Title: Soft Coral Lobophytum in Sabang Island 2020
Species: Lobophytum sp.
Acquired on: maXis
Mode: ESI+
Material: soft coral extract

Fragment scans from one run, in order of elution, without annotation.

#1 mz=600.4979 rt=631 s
95.058,"15"
105.043,"18"
119.061,"20"
121.077,"22"
133.078,"18"
145.079,"20"
147.096,"25"
157.081,"13"
159.097,"12"
163.055,"100"
171.097,"13"
173.113,"15"
177.071,"73"
179.124,"13"
191.091,"12"
197.114,"27"
205.106,"14"
217.107,"13"
225.114,"13"
225.148,"26"
243.123,"14"
253.181,"62"
271.193,"18"
281.178,"37"
299.190,"54"
343.219,"22"
597.450,"27"
598.478,"39"

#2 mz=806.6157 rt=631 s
184.054,"4"
210.167,"1"
496.314,"1"
614.550,"1"
738.566,"4"
739.578,"2"
740.574,"1"
802.624,"1"
803.621,"6"
804.636,"1"
806.615,"100"

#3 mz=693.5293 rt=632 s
104.081,"1"
108.021,"1"
135.101,"1"
147.097,"1"
149.109,"1"
161.112,"1"
317.233,"1"
332.287,"1"
353.221,"1"
369.218,"1"
369.336,"1"
370.343,"1"
383.362,"1"
411.264,"4"
412.272,"2"
440.275,"1"
623.465,"1"
632.471,"1"
651.489,"1"
690.516,"1"
690.577,"1"
691.456,"1"
691.516,"1"
693.529,"100"

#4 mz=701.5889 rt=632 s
83.056,"40"
95.057,"35"
97.074,"70"
121.077,"19"
135.093,"28"
147.094,"54"
149.111,"29"
159.096,"21"
161.112,"42"
163.128,"22"
173.114,"21"
175.129,"32"
187.130,"26"
189.146,"24"
201.147,"26"
203.162,"51"
215.162,"33"
229.179,"28"
255.197,"96"
256.201,"24"
293.200,"16"
297.245,"31"
311.262,"87"
312.269,"19"
409.376,"100"
410.381,"27"
699.522,"32"
701.584,"33"

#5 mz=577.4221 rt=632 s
131.063,"1"
133.078,"1"
177.071,"1"
191.129,"1"
294.232,"1"
321.171,"1"
323.189,"1"
325.204,"5"
533.467,"1"
574.424,"1"
574.535,"1"
575.431,"1"
575.457,"1"
577.423,"100"

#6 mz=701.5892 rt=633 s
83.057,"29"
95.057,"27"
97.074,"83"
109.075,"19"
121.077,"21"
123.092,"15"
135.094,"30"
147.095,"68"
149.111,"39"
159.096,"41"
161.111,"54"
163.127,"17"
173.114,"19"
175.128,"35"
187.131,"21"
189.145,"30"
201.147,"38"
203.161,"45"
215.165,"24"
229.179,"37"
255.197,"100"
256.200,"17"
297.247,"26"
311.264,"75"
409.377,"98"
410.379,"29"
699.518,"30"
701.584,"27"

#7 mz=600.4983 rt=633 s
77.939,"17"
109.075,"16"
121.078,"19"
131.063,"19"
147.095,"19"
161.112,"14"
163.054,"31"
171.095,"14"
177.069,"15"
179.047,"15"
179.126,"29"
213.144,"17"
229.180,"14"
299.188,"29"
341.245,"27"
343.215,"58"
344.220,"14"
345.229,"38"
349.258,"15"
355.213,"13"
377.297,"59"
429.326,"33"
531.427,"27"
553.416,"31"
597.454,"100"
597.562,"13"
598.474,"81"
598.555,"25"

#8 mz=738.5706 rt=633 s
121.077,"2"
135.093,"4"
136.050,"3"
163.987,"3"
184.055,"3"
315.182,"33"
316.188,"4"
333.195,"18"
334.199,"4"
358.300,"20"
359.301,"6"
361.264,"2"
408.284,"2"
482.324,"25"
483.330,"7"
614.549,"32"
615.553,"16"
616.554,"6"
663.530,"5"
664.528,"5"
695.499,"2"
723.580,"7"
735.521,"3"
735.561,"4"
736.487,"3"
736.547,"2"
736.618,"2"
738.571,"100"

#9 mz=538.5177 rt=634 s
252.254,"12"
253.257,"2"
264.255,"100"
265.259,"22"
282.267,"16"
283.270,"4"
520.505,"3"
536.610,"2"

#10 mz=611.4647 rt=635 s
107.058,"1"
121.075,"1"
187.128,"1"
201.145,"1"
237.096,"1"
281.282,"1"
296.323,"1"
300.313,"1"
325.202,"1"
327.218,"1"
341.201,"1"
355.216,"21"
356.218,"6"
357.230,"2"
358.229,"1"
359.222,"1"
553.454,"1"
565.570,"1"
590.655,"1"
608.420,"1"
608.477,"1"
608.524,"1"
608.669,"3"
609.354,"1"
609.482,"7"
609.674,"2"
611.464,"100"

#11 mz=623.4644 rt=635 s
84.999,"3"
99.017,"4"
290.915,"1"
297.198,"1"
311.209,"3"
331.946,"2"
341.203,"2"
363.279,"3"
364.281,"3"
367.213,"4"
368.217,"1"
369.231,"2"
393.959,"3"
413.971,"2"
415.965,"3"
455.985,"4"
475.989,"2"
477.990,"5"
540.004,"15"
541.006,"2"
558.021,"5"
560.501,"7"
563.448,"1"
565.456,"3"
620.528,"15"
621.442,"2"
621.533,"4"
623.464,"100"

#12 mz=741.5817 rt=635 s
123.091,"2"
147.093,"1"
149.109,"1"
163.991,"1"
184.055,"16"
315.183,"41"
316.187,"7"
333.196,"16"
334.199,"5"
358.301,"6"
359.308,"2"
360.312,"2"
482.326,"8"
483.324,"2"
576.535,"1"
614.544,"12"
615.549,"6"
664.529,"3"
685.464,"3"
701.430,"1"
723.573,"6"
724.575,"4"
725.581,"1"
727.546,"1"
738.570,"34"
739.575,"19"
739.673,"1"
741.582,"100"
